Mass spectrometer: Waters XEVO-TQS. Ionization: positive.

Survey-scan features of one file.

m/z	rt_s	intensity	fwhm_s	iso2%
180.365	364	8.6e6	29	-
74.315	364	8.3e6	33	-
73.867	364	8.1e6	90	-
359.654	364	8.0e6	27	-
360.358	364	8.0e6	20	-
179.596	364	7.6e6	10	-
74.059	364	7.4e6	73	-
171.016	364	7.3e6	37	-
56.063	364	6.5e6	27	-
359.846	364	6.3e6	12	-
360.294	364	6.3e6	12	-
360.166	364	5.2e6	16	-
182.222	364	4.8e6	12	-
100.124	366	1.3e7	65	-
99.804	366	1.0e7	67	-
295.625	366	7.8e6	24	-
55.999	366	6.3e6	14	-
55.807	366	5.2e6	16	-
99.996	368	1.3e7	69	-
97.563	368	1.1e7	18	-
146.169	368	1.1e7	96	-
145.785	368	1.0e7	77	-
98.267	368	9.9e6	20	-
146.233	368	9.7e6	80	-
358.374	368	9.6e6	24	-
361.511	368	9.4e6	22	-
99.676	368	9.0e6	75	-
145.913	368	8.6e6	100	-
139.509	368	8.3e6	14	-
359.718	368	7.7e6	20	-
98.331	368	7.4e6	12	-
361.575	368	6.8e6	16	-
146.425	370	2.6e7	67	-
359.270	370	2.4e7	22	-
358.502	370	2.0e7	27	-
360.743	370	2.0e7	20	-
361.191	370	2.0e7	20	-
359.334	370	2.0e7	27	-
359.462	370	1.7e7	29	-
361.319	370	1.5e7	18	-
